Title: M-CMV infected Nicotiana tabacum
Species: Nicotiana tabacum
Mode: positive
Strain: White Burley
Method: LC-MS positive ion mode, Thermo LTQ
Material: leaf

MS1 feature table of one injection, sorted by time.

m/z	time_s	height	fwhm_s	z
500.6	178	1.6e4	4	-
589.0	178	1.5e4	2	-
505.5	178	1.4e4	2	-
376.0	178	1.3e4	5	-
414.3	178	1.2e4	6	-
673.0	178	1.1e4	6	-
664.3	178	1.0e4	3	1
80.2	178	1.0e4	9	-
360.4	178	1.0e4	5	-
431.4	179	4.5e4	2	-
575.5	179	3.0e4	2	1
82.8	179	2.9e4	3	-
318.7	179	2.6e4	2	-
317.2	179	2.6e4	2	-
277.4	179	2.5e4	2	-
705.5	179	2.4e4	2	1
797.9	179	2.3e4	1	-
359.3	179	2.3e4	3	-
635.7	179	1.9e4	2	-
482.4	179	1.8e4	4	-
329.3	179	1.8e4	2	-
785.8	179	1.6e4	2	-
316.3	179	1.3e4	3	-
485.6	179	1.3e4	3	-
425.7	179	1.3e4	2	-
632.1	179	1.3e4	3	1
545.4	179	1.2e4	2	-
592.3	179	1.2e4	3	-
634.2	179	1.1e4	3	-
530.0	179	1.1e4	3	-
588.0	179	1.1e4	2	-
430.2	179	1.1e4	7	-
789.0	179	1.0e4	2	-
468.3	179	1.0e4	2	-
461.3	179	1.0e4	11	-
486.3	179	3.5e4	3	-
275.3	179	3.4e4	2	-
611.8	179	2.6e4	3	-
375.0	179	2.2e4	3	-
374.2	179	2.1e4	3	-
630.0	179	1.9e4	3	1
573.8	179	1.6e4	3	-
561.6	179	1.3e4	3	-
276.4	179	1.3e4	3	-
330.2	179	1.3e4	6	-
502.0	179	1.3e4	2	-
579.0	179	1.3e4	5	-
510.5	179	1.1e4	3	-
730.3	179	1.1e4	4	-
610.0	179	1.1e4	2	-
631.5	179	1.1e4	4	-
361.4	179	1.0e4	3	-
710.9	179	9.9e3	5	-
231.2	180	3.0e4	2	-
238.2	180	2.7e4	2	-
315.3	180	1.7e4	2	-
504.5	180	1.0e4	2	-
572.3	180	1.0e4	3	-
517.6	180	1.0e4	5	-
325.3	180	9.9e3	2	-
346.2	180	2.5e4	2	-
728.5	180	1.4e4	2	-
503.7	180	1.2e4	3	-
386.5	181	2.4e4	2	-
263.0	181	2.3e4	4	1
225.1	181	1.8e4	3	-
735.3	181	1.1e4	2	-
351.3	181	9.9e3	4	-
166.1	181	5.8e4	3	-
207.2	181	3.2e4	2	-
469.4	181	2.7e4	2	1
654.3	181	1.7e4	2	1
233.4	181	1.1e4	3	-
461.8	181	1.1e4	8	-
312.3	181	1.1e4	3	-
468.7	181	1.0e4	4	-
143.1	182	1.8e4	27	-
103.1	182	1.6e4	50	-
262.3	182	1.3e4	3	-
564.6	182	1.3e4	2	-
313.5	182	1.3e4	4	-
603.4	182	1.2e4	3	-
282.3	182	1.2e4	3	-
219.1	182	5.4e4	2	-
413.2	182	3.0e4	3	-
414.1	182	2.5e4	2	-
559.4	182	2.5e4	2	1
213.1	182	2.4e4	2	-
415.1	182	2.2e4	2	1
214.0	182	2.1e4	3	-
553.6	182	1.8e4	2	-
702.1	182	1.4e4	3	-
437.7	182	1.3e4	4	-
313.1	182	1.2e4	3	-
525.3	182	1.1e4	3	-
394.2	182	9.8e3	2	-
142.1	182	3.5e4	2	-
443.4	182	2.8e4	2	1
483.0	182	2.4e4	2	-
606.1	182	2.2e4	2	-
321.2	182	1.9e4	2	1
462.5	182	1.8e4	3	-
607.0	182	1.5e4	1	1
505.4	182	1.3e4	3	-
626.4	182	1.2e4	3	-
307.3	182	1.0e4	2	-
605.6	183	2.3e4	3	-
809.7	183	2.1e4	4	1
296.1	183	1.1e4	9	-
343.4	183	1.0e4	3	-
571.4	183	9.8e3	2	-
586.0	183	2.5e4	2	-
227.2	183	2.4e4	3	-
389.2	183	2.4e4	3	-
496.4	183	2.3e4	2	-
220.2	183	1.8e4	4	-
497.4	183	1.6e4	3	-
442.2	183	1.6e4	2	-
148.1	183	1.5e4	26	-
309.0	183	1.3e4	11	-
488.2	183	1.2e4	3	-
473.4	183	1.2e4	3	-
491.3	183	1.1e4	4	-
489.2	183	1.0e4	3	-
794.6	183	9.9e3	3	-
405.5	184	4.1e4	3	-
124.0	184	3.9e4	27	-
301.3	184	2.8e4	14	-
591.4	184	2.1e4	2	-
92.2	184	1.8e4	4	-
91.0	184	1.6e4	48	-
404.3	184	1.2e4	3	-
572.1	184	1.2e4	3	-
577.5	184	1.2e4	4	-
113.1	184	1.1e4	9	-
735.9	184	3.3e4	3	-
841.7	184	1.3e4	2	-
493.3	184	1.2e4	4	-
300.2	184	1.1e4	3	-
743.6	184	9.8e3	3	-
182.1	185	5.4e4	3	-
768.2	185	2.6e4	2	1
167.0	185	2.0e4	37	-
85.0	185	2.0e4	36	-
257.3	185	1.6e4	3	-
130.1	185	1.5e4	49	-
256.2	185	3.6e4	2	-
162.1	185	3.5e4	3	-
375.3	185	3.0e4	2	-
736.4	185	2.6e4	4	1
177.1	185	1.0e4	26	-
498.4	185	2.0e4	3	-
540.3	185	1.7e4	4	-
401.1	186	1.7e4	7	-
540.0	186	1.3e4	4	-
155.1	186	1.2e4	35	-
268.0	186	1.1e4	3	-
482.4	186	1.0e4	3	-
596.5	187	1.7e4	3	1
467.0	187	9.9e3	4	-
186.1	187	3.5e4	27	-
437.4	187	3.5e4	2	1
432.2	187	2.8e4	1	-
547.4	187	1.1e4	5	-
266.2	188	3.7e4	2	-
271.2	188	1.3e4	6	-
847.8	188	1.0e4	4	1
368.3	188	1.0e4	2	-
346.3	188	2.4e4	2	-
347.3	188	1.9e4	3	-
418.3	188	1.8e4	2	1
489.4	189	1.4e4	2	-
519.3	189	1.3e4	4	-
549.4	189	9.8e3	4	-
483.5	189	1.1e4	3	-
559.4	190	6.1e4	3	1
390.0	190	2.9e4	2	-
179.3	190	2.2e4	5	-
257.2	190	1.9e4	3	-
165.1	190	1.8e4	49	-
114.1	190	1.7e4	49	-
245.3	190	1.2e4	4	-
324.2	190	1.2e4	16	-
221.2	190	1.1e4	3	-
267.2	190	1.1e4	6	-
350.4	190	9.8e3	4	-
476.5	190	5.9e4	2	1
437.3	190	3.9e4	2	-
340.2	190	2.7e4	2	1
361.3	190	2.0e4	2	-
431.6	190	2.0e4	4	-
339.1	190	1.5e4	2	-
349.4	190	1.3e4	3	-
323.3	190	1.1e4	2	-
335.2	190	1.0e4	3	-
440.8	190	1.0e4	4	-
313.4	191	1.1e4	6	-
400.2	191	3.4e4	2	-
685.7	191	3.4e4	2	1
694.5	191	2.7e4	3	1
